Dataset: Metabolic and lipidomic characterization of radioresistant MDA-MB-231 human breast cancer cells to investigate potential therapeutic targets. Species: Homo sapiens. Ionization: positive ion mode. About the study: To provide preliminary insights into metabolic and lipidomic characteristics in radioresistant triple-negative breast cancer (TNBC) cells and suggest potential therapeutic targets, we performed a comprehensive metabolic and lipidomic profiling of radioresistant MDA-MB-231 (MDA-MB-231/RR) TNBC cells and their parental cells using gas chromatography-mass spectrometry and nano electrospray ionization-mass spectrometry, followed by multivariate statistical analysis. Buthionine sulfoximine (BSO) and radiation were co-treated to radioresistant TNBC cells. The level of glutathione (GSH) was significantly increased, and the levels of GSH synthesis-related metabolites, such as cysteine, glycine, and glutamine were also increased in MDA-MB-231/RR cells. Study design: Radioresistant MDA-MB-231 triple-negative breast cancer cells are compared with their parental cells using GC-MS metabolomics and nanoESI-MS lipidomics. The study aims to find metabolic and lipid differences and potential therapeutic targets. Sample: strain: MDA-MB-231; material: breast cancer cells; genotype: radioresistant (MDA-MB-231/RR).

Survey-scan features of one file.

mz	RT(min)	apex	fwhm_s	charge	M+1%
507.6	1.58	8.1e4	5	-	-
803.9	1.58	8.1e4	11	1	53
786.7	1.58	1.4e5	5	-	-
786.2	1.58	8.4e4	1	-	-
578.5	1.58	5.2e4	5	-	-
818.8	1.58	7.1e4	1	-	-
1011.4	1.58	1.6e5	6	1	72
802.8	1.58	1.3e5	7	-	-
801.8	1.58	8.1e4	17	-	-
532.2	1.58	4.5e4	9	1	42
608.8	1.59	4.9e4	10	-	-
803.1	1.59	1.3e5	17	-	-
800.5	1.59	7.2e4	3	-	-
802.8	1.59	1.1e5	1	-	-
1010.5	1.59	6.2e4	5	-	-
732.6	1.60	5.9e4	5	-	-
787.2	1.60	1.4e5	5	-	-
788.9	1.60	5.9e4	2	-	-
800.8	1.61	8.9e4	2	-	-
802.8	1.61	1.1e5	3	-	-
820.0	1.61	4.7e4	9	-	-
578.9	1.61	4.7e4	4	-	-
1013.6	1.61	6.9e4	1	-	-
820.0	1.61	6.2e4	11	-	-
611.1	1.61	5.3e4	3	-	-
820.0	1.61	4.7e4	7	-	-
784.7	1.61	4.6e4	10	-	-
760.5	1.61	1.2e5	12	-	-
786.6	1.62	1.3e5	5	-	-
818.8	1.62	7.0e4	2	-	-
758.6	1.62	4.7e4	10	-	-
788.7	1.62	5.4e4	1	-	-
720.4	1.62	4.9e4	7	-	-
804.5	1.63	5.6e4	4	-	-
800.1	1.63	5.1e4	2	-	-
787.2	1.63	1.2e5	3	-	-
563.2	1.63	5.1e4	7	-	-
785.9	1.63	4.6e4	1	-	-
804.2	1.63	7.2e4	7	-	-
818.6	1.64	5.3e4	2	-	-
1009.1	1.64	6.2e4	1	-	-
1010.7	1.64	1.1e5	3	-	-
800.9	1.64	9.4e4	9	-	-
610.9	1.64	6.4e4	5	-	-
732.6	1.64	6.4e4	4	1	56
785.9	1.64	5.2e4	3	-	-
758.7	1.64	4.7e4	8	-	-
578.2	1.64	4.4e4	9	-	-
803.5	1.65	1.0e5	3	-	-
760.2	1.65	6.1e4	2	-	-
1012.4	1.65	1.1e5	4	1	50
800.2	1.65	5.9e4	3	-	-
595.5	1.66	4.7e4	7	-	-
1009.3	1.66	5.0e4	10	-	-
786.6	1.66	1.4e5	9	-	-
818.6	1.66	6.6e4	12	-	-
594.2	1.66	4.4e4	12	-	-
819.2	1.67	7.8e4	11	-	-
818.2	1.67	5.0e4	3	-	-
761.5	1.67	6.5e4	8	-	-
1012.5	1.67	1.1e5	1	-	-
802.2	1.68	9.2e4	10	-	-
1011.2	1.68	1.4e5	5	-	-
788.7	1.68	7.7e4	6	-	-
592.9	1.68	4.5e4	6	-	-
1011.7	1.69	1.4e5	3	-	-
594.9	1.69	5.7e4	9	-	-
803.3	1.69	1.0e5	1	-	-
787.9	1.69	1.0e5	9	-	-
760.7	1.69	1.0e5	4	-	-
1010.7	1.69	8.4e4	2	-	-
563.4	1.69	5.0e4	3	-	-
1012.3	1.70	1.2e5	6	-	-
786.0	1.70	6.5e4	3	-	-
608.9	1.70	5.1e4	11	-	-
594.5	1.70	4.8e4	7	-	-
761.2	1.70	4.9e4	1	-	-
802.7	1.70	1.5e5	9	-	-
761.7	1.70	6.6e4	2	-	-
563.2	1.70	4.9e4	9	-	-
786.3	1.70	8.5e4	1	-	-
819.2	1.71	8.9e4	6	-	-
819.9	1.71	5.6e4	16	-	-
609.8	1.71	4.5e4	15	-	-
576.5	1.71	4.5e4	9	-	-
720.4	1.71	5.3e4	11	-	-
787.0	1.71	1.4e5	4	-	-
1009.2	1.71	5.2e4	3	1	102
801.2	1.72	9.1e4	8	-	-
578.6	1.72	4.8e4	7	-	-
611.1	1.72	4.8e4	6	-	-
1013.4	1.72	6.8e4	2	-	-
800.3	1.73	5.9e4	5	-	-
761.3	1.73	5.0e4	2	-	-
1009.8	1.73	4.6e4	4	-	-
761.5	1.73	7.4e4	14	1	38
784.7	1.73	4.7e4	5	-	-
787.4	1.74	1.2e5	2	-	-
608.9	1.74	4.7e4	7	-	-
803.6	1.74	1.0e5	5	-	-
1010.6	1.74	6.4e4	2	-	-
610.3	1.74	4.8e4	15	-	-
1011.9	1.75	8.2e4	1	-	-
786.7	1.75	1.6e5	5	-	-
732.5	1.75	5.9e4	7	1	52
1011.4	1.75	1.6e5	4	1	72
819.0	1.75	7.4e4	1	-	-
563.1	1.75	5.0e4	3	-	-
1011.6	1.75	1.5e5	1	-	-
800.6	1.76	8.8e4	7	-	-
594.9	1.76	5.5e4	9	-	-
820.1	1.76	5.1e4	10	1	55
785.9	1.76	6.0e4	3	-	-
802.0	1.76	7.2e4	5	-	-
1013.5	1.76	6.2e4	3	-	-
760.7	1.76	1.0e5	2	-	-
592.8	1.76	5.4e4	9	-	-
578.6	1.77	4.6e4	9	-	-
507.6	1.77	8.0e4	8	-	-
1011.2	1.77	1.5e5	3	-	-
1010.6	1.78	6.3e4	1	-	-
818.9	1.78	8.1e4	9	-	-
610.4	1.78	4.7e4	5	-	-
803.5	1.78	8.9e4	2	-	-
760.5	1.79	1.1e5	10	1	62
732.6	1.79	6.3e4	5	-	-
804.2	1.79	8.1e4	7	-	-
611.1	1.79	4.7e4	4	-	-
788.3	1.79	8.6e4	1	1	66
819.3	1.79	6.2e4	1	-	-
578.8	1.79	4.6e4	5	-	-
803.2	1.79	1.2e5	2	1	48
760.7	1.79	9.8e4	2	-	-
1011.3	1.80	1.6e5	4	-	-
801.2	1.80	9.1e4	1	-	-
800.7	1.80	8.9e4	1	-	-
786.6	1.81	1.5e5	8	-	-
507.6	1.81	7.7e4	6	-	-
761.8	1.81	5.3e4	1	-	-
819.3	1.81	8.0e4	7	-	-
563.1	1.81	5.4e4	7	-	-
800.9	1.82	9.4e4	5	-	-
1010.5	1.83	7.5e4	4	-	-
608.8	1.83	4.9e4	9	-	-
611.2	1.83	5.5e4	4	-	-
720.4	1.83	5.2e4	8	1	57
758.6	1.83	4.8e4	10	-	-
787.9	1.83	1.1e5	15	-	-
595.3	1.83	4.7e4	4	1	54
1012.6	1.84	1.2e5	5	-	-
732.6	1.84	5.8e4	4	-	-
720.4	1.84	5.1e4	5	1	47
803.0	1.84	1.3e5	11	-	-
1011.5	1.84	1.5e5	3	-	-
820.2	1.84	6.0e4	12	-	-
1013.6	1.85	6.8e4	3	-	-
593.0	1.85	4.5e4	4	-	-
818.1	1.85	4.4e4	7	-	-
803.4	1.86	8.9e4	1	1	68
800.1	1.86	5.0e4	2	-	-
800.9	1.86	9.7e4	5	-	-
788.2	1.86	8.2e4	2	-	-
732.6	1.86	5.3e4	4	-	-
789.3	1.86	5.6e4	10	-	-
818.4	1.87	4.6e4	5	-	-
1011.2	1.87	1.5e5	8	-	-
594.9	1.87	5.6e4	9	-	-
1013.4	1.87	6.3e4	7	-	-
1010.9	1.88	1.0e5	1	-	-
800.5	1.88	8.1e4	4	-	-
786.0	1.88	6.8e4	2	-	-
803.9	1.88	9.4e4	15	-	-
761.6	1.89	5.7e4	4	-	-
507.6	1.89	7.8e4	3	1	36
1013.5	1.89	7.1e4	3	-	-
563.2	1.90	4.8e4	10	-	-
1012.3	1.90	1.3e5	10	-	-
610.7	1.90	5.7e4	7	-	-
1010.6	1.90	1.0e5	3	-	-
788.5	1.91	9.5e4	12	-	-
732.6	1.91	5.5e4	7	1	46
610.2	1.91	4.8e4	7	-	-
611.1	1.91	4.9e4	5	-	-
804.1	1.91	6.9e4	4	-	-
507.6	1.91	6.8e4	2	1	44
1010.8	1.92	8.7e4	2	-	-
800.3	1.92	4.9e4	1	-	-
1012.7	1.93	9.3e4	2	-	-
817.1	1.93	4.9e4	7	-	-
786.6	1.93	1.4e5	2	-	-
1011.9	1.94	1.0e5	1	-	-
760.8	1.95	8.6e4	2	-	-
786.2	1.95	8.6e4	4	-	-
507.6	1.95	6.8e4	4	-	-
532.2	1.96	5.5e4	2	-	-
608.5	1.96	4.6e4	4	-	-
1012.5	1.96	1.0e5	1	-	-
788.4	1.96	8.8e4	9	-	-
761.8	1.96	5.5e4	4	-	-
787.8	1.97	1.1e5	10	-	-
